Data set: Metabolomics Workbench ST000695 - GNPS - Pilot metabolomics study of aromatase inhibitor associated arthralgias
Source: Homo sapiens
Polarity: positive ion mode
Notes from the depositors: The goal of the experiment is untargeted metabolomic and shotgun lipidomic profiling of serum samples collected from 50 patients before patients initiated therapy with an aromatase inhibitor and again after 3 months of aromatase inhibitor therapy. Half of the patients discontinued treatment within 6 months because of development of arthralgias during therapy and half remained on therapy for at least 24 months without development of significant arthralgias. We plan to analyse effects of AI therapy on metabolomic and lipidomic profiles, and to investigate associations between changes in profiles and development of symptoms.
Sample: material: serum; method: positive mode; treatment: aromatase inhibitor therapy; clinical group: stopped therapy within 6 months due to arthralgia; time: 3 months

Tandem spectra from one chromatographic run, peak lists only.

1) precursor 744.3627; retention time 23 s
m/z 114.8928   43 | 136.9459   41 | 270.8316   100 | 284.3000   39 | 292.8784   59 | 292.8937   30 | 294.8677   45 | 300.9518   70 | 308.8512   61 | 316.9157   41 | 416.6972   35 | 466.7838   50 | 480.9204   25 | 482.7389   51 | 488.8388   51 | 564.7563   96 | 646.7647   44 | 684.1254   45.

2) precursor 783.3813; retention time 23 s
m/z 112.9009   5 | 138.9357   3 | 155.0666   2 | 217.1078   1 | 234.9153   4 | 270.8280   5 | 292.8761   7 | 294.8717   2 | 303.0574   4 | 308.8528   4 | 316.9471   4 | 433.1933   5 | 450.8172   2 | 586.7939   2 | 587.8353   4 | 750.4244   6 | 780.7888   6 | 783.3723   100.

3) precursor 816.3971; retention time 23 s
m/z 112.8999   27 | 234.9158   39 | 276.9070   78 | 292.8714   98 | 292.8894   50 | 308.8436   40 | 316.9197   42 | 332.8903   54 | 358.7399   30 | 433.2064   33 | 440.7346   58 | 522.7395   94 | 538.8832   100 | 546.7811   37 | 554.8763   46 | 562.9173   37 | 620.7303   29 | 718.6810   32.

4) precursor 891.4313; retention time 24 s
m/z 136.9382   23 | 234.9151   62 | 276.8978   43 | 292.8794   100 | 300.9416   60 | 308.8549   23 | 332.8994   33 | 433.1970   28 | 472.8395   50 | 496.9116   22 | 512.8766   38 | 512.8878   60 | 547.7897   23 | 562.9257   24 | 793.3107   65 | 858.6663   39 | 873.9319   39 | 891.4222   49.

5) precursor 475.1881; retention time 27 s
m/z 112.8956   4 | 114.8928   5 | 136.9432   7 | 136.9736   3 | 180.9715   3 | 234.9129   1 | 278.9544   2 | 292.8720   4 | 294.8737   13 | 294.9281   10 | 310.8467   2 | 316.8360   3 | 332.9352   5 | 376.9287   13 | 392.8886   1 | 392.9063   6 | 392.9262   3 | 475.1906   100.

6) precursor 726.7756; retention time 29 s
m/z 136.9413   19 | 138.9358   19 | 176.8741   17 | 234.9210   36 | 236.9072   17 | 283.0480   32 | 332.8902   42 | 334.8872   41 | 372.8188   16 | 372.8331   31 | 383.0125   26 | 470.8097   27 | 530.8425   82 | 628.8104   40 | 629.0383   34 | 666.7673   62 | 666.9726   62 | 726.7741   100.

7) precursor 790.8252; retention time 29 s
m/z 136.9406   28 | 218.9423   19 | 234.9177   47 | 283.0478   29 | 316.9196   74 | 332.8955   77 | 387.1819   26 | 414.8828   16 | 496.8726   18 | 496.8950   43 | 511.1665   39 | 512.8611   55 | 512.8925   24 | 594.8631   31 | 594.8770   61 | 610.8468   56 | 742.7265   39 | 790.8261   100.

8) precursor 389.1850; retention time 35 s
m/z 79.0557   1 | 81.0644   2 | 93.0694   1 | 105.0692   44 | 106.0750   24 | 107.0757   9 | 116.9682   22 | 121.0678   10 | 122.0682   2 | 195.0344   63 | 269.1177   4 | 371.0547   16 | 389.1897   100.

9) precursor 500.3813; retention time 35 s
m/z 59.0495   5 | 117.0896   11 | 149.1349   4 | 175.1290   6 | 175.1436   4 | 233.1782   9 | 249.1793   4 | 259.2326   4 | 279.2345   7 | 291.2096   8 | 293.2453   5 | 429.3333   24 | 447.3377   18 | 447.3581   7 | 465.3306   4 | 465.3600   29 | 483.3488   100 | 483.6880   6.

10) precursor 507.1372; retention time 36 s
m/z 425.1317   100 | 425.1556   38.

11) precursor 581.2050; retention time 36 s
m/z 116.9664   14 | 167.1161   3 | 177.1097   3 | 195.0345   100 | 241.0877   5 | 241.0996   3 | 253.1044   3 | 283.1058   36 | 295.1009   28 | 453.1821   9 | 483.1591   23 | 521.3072   5 | 537.2441   2 | 581.2035   42.

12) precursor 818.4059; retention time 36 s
m/z 105.0700   1 | 119.0854   10 | 135.0807   3 | 267.1223   2 | 281.1376   6 | 295.1152   1 | 387.1782   21 | 397.1953   2 | 404.2043   12 | 415.2098   100 | 432.2362   43 | 818.4031   16.

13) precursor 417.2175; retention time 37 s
m/z 91.0551   4 | 107.0832   1 | 115.0533   1 | 117.0709   2 | 118.0747   2 | 119.0858   80 | 120.0890   53 | 121.0916   15 | 133.0635   1 | 134.0716   1 | 135.0791   5 | 136.0821   3 | 137.0876   3 | 282.1430   1 | 297.1283   2 | 399.2032   1 | 417.2137   100.

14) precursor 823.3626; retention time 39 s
m/z 409.1561   16 | 435.7846   3 | 437.1902   100 | 453.1659   9 | 823.3665   18.

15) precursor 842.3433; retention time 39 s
m/z 415.2169   6 | 425.1357   8 | 426.1386   9 | 427.1395   16 | 428.1192   2 | 428.1382   14 | 428.1586   1 | 432.2312   5 | 453.1594   21 | 454.1683   47 | 454.2046   4 | 455.1642   100 | 456.1657   99 | 842.3417   22.

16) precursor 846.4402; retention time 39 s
m/z 119.0860   13 | 135.0805   5 | 281.1377   10 | 295.1170   2 | 397.1993   2 | 413.8822   1 | 415.2086   100 | 432.2353   43 | 846.4350   15.

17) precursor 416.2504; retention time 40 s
m/z 91.0550   3 | 107.0864   2 | 117.0690   1 | 118.0741   1 | 119.0860   100 | 120.0894   57 | 133.0650   2 | 135.0808   6 | 136.0842   3 | 281.1392   1 | 282.1419   2 | 296.1208   1 | 398.1993   1.

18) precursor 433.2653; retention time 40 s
m/z 69.0354   3 | 91.0551   3 | 107.0864   8 | 108.0898   4 | 119.0859   100 | 120.0893   62 | 129.0547   5 | 133.0652   2 | 135.0809   44 | 136.0842   26 | 147.0650   4 | 281.1383   12 | 282.1420   19 | 296.1213   3 | 398.2048   5 | 414.8841   2 | 415.2105   5 | 416.2134   64.

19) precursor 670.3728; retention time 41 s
m/z 119.0866   6 | 152.0634   2 | 167.0861   78 | 239.1501   1 | 255.1902   5 | 256.1678   100 | 355.0579   1 | 355.0800   2 | 355.0951   1 | 356.0843   6 | 415.2033   17 | 432.2360   9 | 453.1649   14 | 454.1702   18 | 454.1977   2 | 670.3791   16.

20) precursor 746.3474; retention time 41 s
m/z 119.0856   12 | 135.0810   3 | 281.1372   5 | 295.1172   2 | 397.1996   1 | 415.2101   100 | 432.2359   47 | 746.3481   3.

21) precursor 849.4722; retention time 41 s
m/z 119.0860   22 | 120.0884   9 | 121.0929   2 | 135.0808   5 | 281.1375   7 | 282.1422   5 | 283.1441   5 | 399.2025   4 | 415.2090   51 | 416.0969   2 | 416.2131   100 | 417.2159   97 | 418.2192   49 | 432.2395   25 | 433.2401   48 | 434.2444   41 | 435.2478   27 | 453.1697   4.

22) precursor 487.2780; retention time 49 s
m/z 59.0625   31 | 73.0792   1 | 101.1195   1 | 119.0816   2 | 195.0361   3 | 217.0188   3 | 269.1511   1 | 293.2173   2 | 427.0082   1 | 427.1380   1 | 434.3700   1 | 470.3412   2 | 487.2819   100.

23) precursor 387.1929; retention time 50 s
m/z 83.0519   9 | 84.0540   3 | 105.0655   3 | 157.0999   1 | 175.0139   18 | 176.0168   1 | 228.0514   2 | 257.0551   2 | 258.0592   5 | 275.0629   4 | 313.1222   26 | 314.1228   76 | 327.0677   1 | 331.1305   32 | 369.0457   2 | 369.1790   3 | 370.1862   100 | 387.1953   56.

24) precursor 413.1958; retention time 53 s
m/z 105.0729   16 | 111.0472   5 | 115.0770   6 | 119.0821   9 | 133.0641   100 | 157.1171   6 | 232.9838   46 | 247.0161   7 | 250.9947   21 | 261.1105   16 | 279.1179   18 | 279.1276   20 | 293.0034   32 | 311.0140   28 | 353.0252   9 | 395.1902   7 | 396.2548   19 | 413.1923   65.

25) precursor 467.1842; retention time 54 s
m/z 273.2603   1 | 290.9464   2 | 338.0269   1 | 351.1008   1 | 393.0769   2 | 393.0951   1 | 394.0883   7 | 403.3671   2 | 431.3563   8 | 449.3727   2 | 450.1501   14 | 467.1833   100.

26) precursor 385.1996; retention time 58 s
m/z 59.0607   4 | 59.0672   2 | 105.0683   7 | 117.0896   1 | 119.0875   5 | 130.0488   3 | 133.0652   100 | 135.0791   2 | 149.1345   1 | 235.1305   2 | 251.1271   49 | 265.1526   8 | 272.2653   2 | 325.1747   3 | 325.2587   2 | 332.2734   2 | 368.2763   8 | 368.2968   1.

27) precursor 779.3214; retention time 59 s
m/z 272.2533   6 | 365.1341   75 | 365.1568   5 | 381.1086   22 | 381.1245   4 | 435.1594   5 | 435.8133   3 | 436.1581   5 | 437.1595   33 | 437.1929   100 | 779.3311   23.

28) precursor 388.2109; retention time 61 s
m/z 105.0359   2 | 119.0852   1 | 129.0538   2 | 147.0627   1 | 157.1009   2 | 159.1178   1 | 163.0752   13 | 175.0150   6 | 185.1313   3 | 203.1444   3 | 221.1550   3 | 231.0773   2 | 259.0685   1 | 315.1352   19 | 343.1518   6 | 371.1981   27 | 371.3153   3 | 388.2115   100.

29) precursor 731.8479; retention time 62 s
m/z 137.0000   1 | 172.9765   13 | 174.9754   3 | 282.9467   6 | 284.9420   8 | 286.9363   1 | 392.9151   3 | 394.9128   11 | 396.9050   6 | 602.8552   2 | 604.8495   1 | 714.8196   100 | 731.8489   14.

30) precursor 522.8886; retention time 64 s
m/z 74.9991   5 | 93.0109   2 | 98.9845   10 | 202.9756   3 | 208.9497   15 | 318.9221   11 | 318.9499   4 | 320.9149   9 | 320.9283   5 | 337.0175   11 | 393.0914   7 | 394.0990   3 | 449.1388   20 | 449.1569   9 | 450.1393   3 | 450.1588   4 | 505.2194   2 | 522.8923   100.

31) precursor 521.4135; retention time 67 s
m/z 59.0566   1 | 59.0615   2 | 115.1134   2 | 185.0773   3 | 195.0340   14 | 217.0920   2 | 218.1081   8 | 242.2877   8 | 318.9286   5 | 321.2579   1 | 339.2599   11 | 447.1669   3 | 448.1696   10 | 503.3245   2 | 503.4021   13 | 504.2336   100 | 521.4175   38.

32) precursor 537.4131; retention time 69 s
m/z 105.0695   19 | 123.1014   11 | 195.0354   33 | 338.0217   11 | 343.2072   13 | 393.0886   28 | 394.0960   24 | 400.1812   26 | 417.1523   17 | 449.1434   23 | 450.1542   45 | 483.3751   11 | 501.3858   14 | 502.3959   92 | 519.3972   76 | 520.2396   100 | 520.3962   11 | 520.4177   41.

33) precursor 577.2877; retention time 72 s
m/z 59.0631   11 | 195.0335   9 | 198.9903   1 | 212.2390   3 | 299.1157   3 | 301.1426   3 | 419.1791   4 | 419.1936   3 | 448.2646   1 | 456.9260   4 | 456.9463   1 | 497.4196   4 | 559.3316   1 | 560.3651   11 | 560.3957   11 | 577.2823   100.

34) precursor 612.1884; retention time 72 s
m/z 100.0754   1 | 215.1414   1 | 223.0520   2 | 254.2467   12 | 271.2015   2 | 274.2696   1 | 279.1109   7 | 335.1771   3 | 355.0644   1 | 392.2661   1 | 406.9986   1 | 483.0396   1 | 502.2267   6 | 539.1001   10 | 541.4263   1 | 595.1565   35 | 595.2246   1 | 612.1931   100.

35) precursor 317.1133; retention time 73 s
m/z 123.1152   2 | 152.1168   1 | 154.9330   5 | 196.9190   8 | 196.9421   6 | 196.9585   5 | 246.2319   12 | 256.9642   29 | 257.9559   4 | 264.2406   11 | 274.9731   6 | 282.2534   10 | 300.2521   18 | 317.1180   100.

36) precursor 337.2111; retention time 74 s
m/z 59.0628   100 | 59.0838   3 | 131.0856   2 | 133.0636   9 | 161.0592   1 | 174.9209   7 | 187.1115   6 | 216.9518   22 | 256.9629   10 | 279.0992   2 | 337.2101   58.

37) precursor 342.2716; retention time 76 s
m/z 59.0637   52 | 98.9760   3 | 109.1033   3 | 121.0994   3 | 173.1319   6 | 180.9814   5 | 195.0298   3 | 231.2102   3 | 240.9904   11 | 267.2362   5 | 301.0450   4 | 301.1394   100 | 307.2674   12 | 325.1785   5 | 325.1976   7 | 325.2791   7 | 325.3017   4 | 342.2729   38.

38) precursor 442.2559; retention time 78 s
m/z 59.0599   10 | 85.0319   5 | 95.0537   6 | 107.0830   2 | 117.0911   2 | 119.0853   18 | 133.0668   7 | 135.0793   7 | 144.1044   2 | 145.1023   4 | 146.0942   3 | 207.1018   2 | 263.1230   16 | 263.1371   4 | 397.1969   100 | 424.3484   6 | 425.3030   12 | 425.3205   2.

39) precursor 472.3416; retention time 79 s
m/z 67.0571   4 | 119.0866   39 | 133.0704   4 | 187.0915   5 | 263.1252   12 | 279.1183   6 | 321.1696   2 | 377.3382   4 | 391.3672   12 | 395.3546   40 | 397.1975   10 | 401.3361   26 | 419.3559   31 | 437.3430   18 | 455.2349   100 | 455.3645   29 | 455.3835   12 | 472.3374   83.

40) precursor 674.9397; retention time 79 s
m/z 59.0634   30 | 133.0883   12 | 674.9348   100.

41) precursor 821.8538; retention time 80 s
m/z 172.9765   6 | 282.9448   6 | 284.9397   2 | 374.9528   1 | 392.9145   6 | 394.9074   8 | 450.9371   1 | 484.9162   3 | 486.9087   3 | 694.8543   1 | 804.8216   100 | 821.8522   15.

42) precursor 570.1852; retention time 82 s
m/z 87.0470   1 | 104.1101   2 | 105.1097   1 | 136.9998   1 | 184.0735   22 | 185.0756   3 | 186.0732   2 | 212.2389   7 | 350.2482   2 | 428.9692   1 | 445.0092   1 | 460.2160   14 | 552.3251   2 | 553.4144   2 | 570.1832   100.

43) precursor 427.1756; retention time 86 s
m/z 59.0629   91 | 101.0548   1 | 101.0640   2 | 119.0835   17 | 133.0639   1 | 195.0354   5 | 232.9886   11 | 233.0008   2 | 248.1414   2 | 291.2286   8 | 324.3310   18 | 409.3639   7 | 410.2911   9 | 410.3325   14 | 427.1749   100.

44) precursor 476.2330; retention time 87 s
m/z 105.0344   1 | 195.0369   3 | 223.0572   3 | 243.0225   4 | 255.0619   1 | 301.0377   1 | 319.0450   1 | 375.1090   5 | 379.0491   3 | 419.0800   9 | 423.3433   2 | 431.1730   100 | 435.1167   38 | 441.3205   3 | 453.1199   2 | 459.2844   3 | 476.2279   36.

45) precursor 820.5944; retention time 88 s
m/z 89.0612   1 | 133.0880   2 | 177.1148   1 | 221.1412   1 | 265.1647   1 | 353.2141   1 | 483.2476   2 | 518.3185   2 | 542.3212   12 | 635.3810   10 | 803.5784   1 | 817.9512   1 | 820.5939   100.

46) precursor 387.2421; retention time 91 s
m/z 98.9751   2 | 153.0605   2 | 193.0103   2 | 195.0338   4 | 216.0247   8 | 229.0951   2 | 267.1628   80 | 268.1596   3 | 285.1757   25 | 327.0735   21 | 327.1015   3 | 327.1556   2 | 327.1882   23 | 328.0829   90 | 345.2051   5 | 370.1279   100 | 370.2917   4 | 370.3338   3.

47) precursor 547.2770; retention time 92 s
m/z 59.0630   14 | 89.0595   2 | 104.1092   10 | 125.0022   6 | 184.0729   87 | 185.0746   17 | 195.0332   25 | 383.1342   4 | 383.1618   4 | 403.2387   10 | 404.2325   9 | 425.1506   4 | 529.3409   17 | 529.3616   19 | 530.3771   35 | 545.6124   4 | 545.6899   6 | 547.2762   100.

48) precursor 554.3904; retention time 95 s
m/z 104.1061   2 | 184.0737   32 | 279.2307   1 | 313.2729   1 | 478.3309   6 | 494.7566   1 | 496.3378   100 | 501.3873   2 | 519.3947   1 | 519.4067   3 | 554.3931   12.

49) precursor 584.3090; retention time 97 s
m/z 104.1093   4 | 195.0330   2 | 251.1946   2 | 371.2320   5 | 390.0757   3 | 407.3149   3 | 496.3424   2 | 497.3472   5 | 503.4113   4 | 521.4139   11 | 525.2227   4 | 525.2400   18 | 531.4448   9 | 549.4449   16 | 549.4746   2 | 567.4366   3 | 567.4637   2 | 584.3077   100.

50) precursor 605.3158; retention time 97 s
m/z 59.0632   9 | 104.1060   3 | 184.0735   7 | 185.0752   7 | 217.0183   12 | 411.0367   6 | 411.0516   9 | 459.2345   5 | 485.2960   3 | 508.3291   4 | 513.1868   4 | 545.2098   3 | 546.3489   7 | 547.3554   90 | 603.4813   3 | 605.3218   100.

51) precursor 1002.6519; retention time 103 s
m/z 104.1047   1 | 478.3221   1 | 496.3389   11 | 497.3444   1 | 498.3446   1 | 510.3541   1 | 518.3163   6 | 519.3284   1 | 522.3608   1 | 534.2991   8 | 754.9927   1 | 910.5235   1 | 924.5712   2 | 991.6017   1 | 991.6713   22 | 991.7417   1 | 992.6819   2 | 1002.6589   100.

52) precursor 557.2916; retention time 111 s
m/z 81.0722   5 | 116.9670   10 | 119.0842   11 | 134.0878   6 | 195.0347   100 | 219.1796   8 | 259.1907   8 | 259.2156   8 | 363.1655   26 | 371.2123   17 | 497.1635   4 | 504.4117   12 | 521.4349   4 | 522.4215   12 | 539.4401   8 | 540.4099   36 | 540.4363   12 | 557.2910   6.

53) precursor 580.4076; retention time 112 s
m/z 104.1067   3 | 184.0719   12 | 497.0862   2 | 504.3451   8 | 522.3535   100 | 539.1334   2 | 580.4042   11.

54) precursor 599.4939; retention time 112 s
m/z 59.0622   11 | 59.0765   2 | 237.0751   2 | 237.0855   4 | 240.2591   3 | 241.2717   6 | 300.2881   2 | 319.1929   90 | 322.7499   2 | 337.2007   3 | 337.2122   7 | 361.2638   2 | 375.1843   5 | 489.2423   16 | 489.2681   4 | 539.3697   3 | 590.8404   2 | 599.4911   100.

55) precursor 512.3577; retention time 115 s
m/z 86.0958   1 | 89.0602   1 | 125.0009   2 | 133.0867   2 | 184.0732   28 | 185.0759   16 | 186.0786   9 | 236.1519   1 | 327.1995   8 | 431.3930   4 | 441.3727   5 | 459.3855   6 | 467.2222   2 | 477.3933   16 | 494.3467   3 | 495.1530   3 | 495.3965   19 | 512.3596   100.

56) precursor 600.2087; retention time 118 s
m/z 240.2683   6 | 319.1951   10 | 320.1993   8 | 337.2041   1 | 338.2093   1 | 378.2752   2 | 488.2466   4 | 490.2445   5 | 598.2914   1 | 600.2108   100.

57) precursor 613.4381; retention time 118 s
m/z 147.1166   2 | 148.1224   1 | 165.1308   2 | 166.1276   1 | 279.2278   1 | 280.2376   2 | 297.2377   2 | 436.3426   1 | 542.4575   3 | 553.1879   1 | 559.4706   1 | 560.4698   13 | 577.4790   4 | 578.4852   100 | 595.4207   2 | 596.2563   3 | 596.4937   10 | 613.4407   90.

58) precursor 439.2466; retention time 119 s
m/z 135.0800   1 | 207.1013   2 | 263.1283   2 | 319.1949   100 | 320.1958   3 | 337.2053   10 | 379.2175   20 | 439.2459   11.

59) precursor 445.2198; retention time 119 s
m/z 59.0620   48 | 109.0395   21 | 175.0936   81 | 185.1304   37 | 239.0521   42 | 319.1824   12 | 385.2269   100.

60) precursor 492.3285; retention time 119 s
m/z 117.0103   7 | 165.0296   13 | 183.0384   11 | 229.0039   35 | 230.0033   8 | 251.0447   11 | 307.1063   20 | 321.0316   14 | 361.1017   8 | 363.1688   38 | 377.0871   18 | 418.1691   8 | 419.2342   20 | 433.1566   10 | 435.1679   22 | 436.1697   100 | 475.1998   32 | 475.2971   36.
